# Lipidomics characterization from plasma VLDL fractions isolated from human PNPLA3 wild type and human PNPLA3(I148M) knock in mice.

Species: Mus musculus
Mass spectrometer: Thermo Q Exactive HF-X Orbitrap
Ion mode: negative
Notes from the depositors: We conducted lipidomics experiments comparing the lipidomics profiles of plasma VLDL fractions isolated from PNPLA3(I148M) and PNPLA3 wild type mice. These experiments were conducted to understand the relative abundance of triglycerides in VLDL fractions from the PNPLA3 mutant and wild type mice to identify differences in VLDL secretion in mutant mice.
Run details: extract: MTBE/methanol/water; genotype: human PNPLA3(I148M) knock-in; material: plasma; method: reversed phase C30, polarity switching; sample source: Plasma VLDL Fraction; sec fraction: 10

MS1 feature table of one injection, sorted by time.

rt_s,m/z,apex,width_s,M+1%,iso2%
1401,919.9054,1.1e5,15,-,-
1403,588.8355,1.1e5,8,-,-
1403,710.6494,1.0e5,11,-,-
1403,229.9375,6.7e4,8,-,-
1403,793.6300,1.4e5,59,-,-
1403,524.5133,9.7e4,21,-,-
1403,763.7557,9.2e4,14,-,-
1403,584.8409,7.8e4,11,-,-
1403,204.9700,7.1e4,9,-,-
1404,641.5978,1.2e5,24,-,-
1404,237.0878,9.6e4,23,-,-
1404,344.0911,8.8e4,3,-,-
1404,231.0487,6.2e4,10,-,-
1405,249.2188,9.3e4,7,-,-
1405,501.4415,7.6e4,13,-,-
1405,229.1806,6.0e4,5,-,-
1406,852.9646,1.5e5,48,-,-
1406,269.1400,1.4e5,14,-,-
1406,656.8863,1.1e5,12,-,-
1406,243.0604,1.0e5,38,-,-
1407,460.8918,1.0e5,14,-,-
1407,365.1352,1.0e5,10,-,-
1407,248.8265,8.5e4,10,-,-
1408,737.7028,1.4e5,12,-,-
1408,697.6608,1.3e5,10,-,-
1408,247.7950,9.5e4,8,-,-
1408,202.9179,5.3e4,5,-,-
1409,250.1600,1.0e5,8,-,-
1409,313.0468,1.0e5,20,-,-
1409,462.3230,9.6e4,6,-,-
1409,246.9775,9.3e4,8,-,-
1409,315.1035,8.2e4,15,-,-
1410,490.8588,1.2e5,12,-,-
1410,594.9641,8.8e4,16,-,-
1410,255.1096,8.3e4,7,-,-
1410,948.9414,8.1e4,5,-,-
1410,301.5241,7.9e4,11,-,-
1410,385.1345,7.8e4,10,-,-
1410,654.6117,1.2e5,42,-,-
1410,570.8907,9.9e4,6,-,-
1410,719.5873,7.7e4,8,-,-
1410,443.3733,6.7e4,16,-,-
1411,444.9732,8.6e4,4,-,-
1411,241.1445,7.1e4,7,-,-
1412,224.9552,1.8e5,9,-,-
1412,386.1299,1.1e5,17,-,-
1412,276.1037,9.7e4,16,-,-
1412,497.4393,7.7e4,6,-,-
1413,236.9300,1.1e5,34,-,-
1413,213.0991,9.3e4,17,-,-
1413,399.1500,6.6e4,5,-,-
1414,536.8644,2.0e5,83,-,-
1414,466.9449,1.1e5,74,-,-
1414,682.6430,1.0e5,5,-,-
1414,454.4357,1.0e5,21,-,-
1414,421.9428,9.3e4,11,-,-
1414,508.8942,8.5e4,7,-,-
1414,303.1317,7.5e4,14,-,-
1414,204.9701,6.3e4,10,-,-
1415,250.9808,1.3e5,32,-,-
1415,344.0910,1.1e5,4,-,-
1416,510.8825,9.4e4,21,-,-
1417,292.0903,1.2e5,15,-,-
1417,635.6362,1.1e5,10,-,-
1417,227.0928,8.8e4,10,-,-
1417,542.8553,7.7e4,7,-,-
1417,485.1623,1.1e5,5,-,-
1417,525.4517,1.0e5,21,-,-
1417,345.9828,9.9e4,5,-,-
1417,371.9018,9.5e4,17,-,-
1417,737.5822,9.4e4,9,-,-
1417,548.8832,7.3e4,17,-,-
1417,471.1466,6.8e4,16,-,-
1418,836.8149,1.6e5,17,-,-
1418,262.1237,1.0e5,23,-,-
1418,506.8728,1.0e5,36,-,-
1418,334.9977,1.0e5,16,-,-
1418,588.8360,9.7e4,18,-,-
1418,362.8756,7.9e4,11,-,-
1419,492.8563,1.2e5,66,-,-
1419,247.0941,1.1e5,30,-,-
1419,496.4826,1.1e5,8,-,-
1419,257.1256,9.6e4,5,-,-
1419,229.1077,6.6e4,10,-,-
1420,224.9588,1.8e5,12,-,-
1420,384.0836,1.2e5,34,-,-
1420,626.5805,1.2e5,43,-,-
1420,744.5993,9.6e4,7,-,-
1420,725.6925,8.3e4,16,-,-
1421,653.6087,2.0e5,55,-,-
1421,892.8779,1.2e5,7,-,-
1421,426.9512,1.2e5,119,-,-
1421,544.9670,1.0e5,12,-,-
1421,458.3919,9.4e4,12,-,-
1422,232.9319,1.5e5,68,-,-
1422,702.5884,1.3e5,40,-,-
1422,248.8291,1.2e5,170,-,-
1422,317.9657,1.0e5,13,-,-
1422,249.1201,9.3e4,5,-,-
1422,300.9763,9.3e4,10,-,-
